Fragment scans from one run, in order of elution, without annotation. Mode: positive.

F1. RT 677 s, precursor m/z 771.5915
         m/z       Height
     124.998          109
     146.982           77
     184.074         1000
     185.078          161
     627.539           99
     628.540          122
     629.554           73
     767.582           79
     768.578          235
     769.588          185

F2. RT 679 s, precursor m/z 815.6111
         m/z       Height
     125.002           46
     184.074         1000
     185.076          181
     186.076           74
     811.607           70
     812.523           41
     812.615          298
     813.625          215
     815.612           43

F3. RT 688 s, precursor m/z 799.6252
         m/z       Height
     184.071         1000
     185.076          125
     186.082           52
     795.602          185
     796.607          185
     797.611          106

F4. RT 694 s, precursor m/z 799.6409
         m/z       Height
     124.999           49
     184.074         1000
     185.074          161
     795.609          231
     796.612          271
     797.614          177

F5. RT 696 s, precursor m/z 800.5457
         m/z       Height
     124.999           54
     184.073         1000
     185.080          118
     186.079           70
     796.539           41
     796.613          279
     797.622          189
     798.621           74

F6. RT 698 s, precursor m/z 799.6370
         m/z       Height
     125.001           47
     184.074         1000
     185.076          224
     186.075           58
     195.006           41
     795.608          238
     796.614          303
     797.616          205

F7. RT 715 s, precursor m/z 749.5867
         m/z       Height
     125.001           64
     184.073         1000
     203.177           72
     294.309           80
     361.274          160
     392.289          127
     484.280           58
     746.571          121
     747.575          109
     749.588           61

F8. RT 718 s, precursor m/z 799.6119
         m/z       Height
     184.072         1000
     185.076           97
     795.604          124
     796.613          323
     797.617          168

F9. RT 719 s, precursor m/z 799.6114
         m/z       Height
     125.002           42
     184.073         1000
     185.079          151
     795.609          127
     796.618          297
     797.622          197

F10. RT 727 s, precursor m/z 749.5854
         m/z       Height
     124.999           70
     184.072         1000
     185.074           80
     361.271          237
     392.289          143
     611.534          118
     745.585          126
     746.596          459
     747.595          183
     749.583          110

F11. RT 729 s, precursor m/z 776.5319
         m/z       Height
     120.962           72
     184.072         1000
     185.073           97
     339.281           61
     387.278           74
     637.542           58
     772.584          111
     773.598          122
     774.599          140
     776.525           70

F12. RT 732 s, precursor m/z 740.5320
         m/z       Height
     104.109           74
     124.998           98
     184.072         1000
     185.074          358
     186.076          220
     313.272           61
     603.523           93
     736.571          591
     737.579          191
     738.577          106

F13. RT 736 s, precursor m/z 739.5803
         m/z       Height
     124.998           57
     184.072         1000
     185.076          350
     186.076          140
     735.570          412
     736.575          359
     737.571           90

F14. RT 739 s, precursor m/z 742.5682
         m/z       Height
     184.072         1000
     186.073           55
     195.006           62
     549.481           97
     550.489           96
     603.529           41

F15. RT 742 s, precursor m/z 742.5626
         m/z       Height
     104.107           61
     184.072         1000
     195.003           67
     549.481          193
     550.487          225
     551.493          166
     742.566           65

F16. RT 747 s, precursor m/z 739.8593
         m/z       Height
     184.072         1000
     185.075          262
     186.076          234
     239.236           44
     549.481          592
     550.484          148
     597.482           62
     735.570          172
     736.573          458
     737.578          170

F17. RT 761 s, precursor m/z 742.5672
         m/z       Height
     184.074         1000
     550.493           86
     551.485           65
     599.500           64
     600.509           79
     603.515           48
     734.566           42
     740.522           45

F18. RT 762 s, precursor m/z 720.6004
         m/z       Height
     125.003           40
     184.076         1000
     185.079          120
     718.590           70
     720.599          393

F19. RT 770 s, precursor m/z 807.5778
         m/z       Height
     184.074         1000

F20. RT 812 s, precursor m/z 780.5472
         m/z       Height
     124.999           51
     184.071         1000
     185.073           98
     780.547          415

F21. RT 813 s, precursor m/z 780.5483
         m/z       Height
     146.982           47
     184.071         1000
     185.074           97
     577.511           45
     780.547          251

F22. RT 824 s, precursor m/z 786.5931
         m/z       Height
     146.979           56
     184.072         1000
     185.074           97
     782.553           50
     783.564           84
     784.571           53
     786.591          416

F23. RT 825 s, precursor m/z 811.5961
         m/z       Height
     125.000           60
     184.071         1000
     185.073           78
     625.502          105
     807.552           89
     808.567           74
     809.574           95
     811.593          269

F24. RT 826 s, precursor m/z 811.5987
         m/z       Height
     125.000           55
     184.072         1000
     185.079          124
     186.080           72
     603.557           60
     807.571           47
     808.578          101
     809.581           56
     811.605          152

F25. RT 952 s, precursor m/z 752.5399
         m/z       Height
     119.086           46
     124.997           42
     184.074         1000
     361.267           55
     390.279           49
     391.281           46
     609.531           41
     610.535           51
     750.541           54

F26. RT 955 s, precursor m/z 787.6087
         m/z       Height
     184.075         1000
     185.079           47
     783.579           61
     787.610          102

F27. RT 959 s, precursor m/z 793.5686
         m/z       Height
     184.073         1000
     185.077           94
     603.524          111
     605.552           71
     606.552           78
     789.597           65
     790.588           98

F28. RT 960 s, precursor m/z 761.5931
         m/z       Height
     125.001           47
     184.075         1000
     185.078           77
     761.592          156

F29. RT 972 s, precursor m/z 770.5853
         m/z       Height
     125.000           59
     135.121           69
     184.074         1000
     185.075           85
     186.074           58
     577.518           72
     734.574           44
     766.586           51
     768.569          106
     770.582          238

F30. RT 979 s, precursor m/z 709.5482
         m/z       Height
     184.074         1000
     185.075          112
     706.539          254
     707.542          256

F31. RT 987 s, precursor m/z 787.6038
         m/z       Height
     184.074         1000
     185.076          119
     783.574          144
     784.576           86
     787.603          116

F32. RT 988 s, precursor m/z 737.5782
         m/z       Height
     125.000           70
     184.074         1000
     185.077          139
     733.554           96
     734.570          378
     735.570          238

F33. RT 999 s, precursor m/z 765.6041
         m/z       Height
     125.001           76
     184.072         1000
     185.076          130
     761.582          159
     762.591          198
     763.598          116

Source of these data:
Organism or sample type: Homo sapiens
Acquired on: maXis
This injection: extract: ethyl acetate:methanol:water 2:2:1; clinical group: cystic fibrosis; material: lung tissue
Data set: Cystic Fibrosis Human lung tissue
Repository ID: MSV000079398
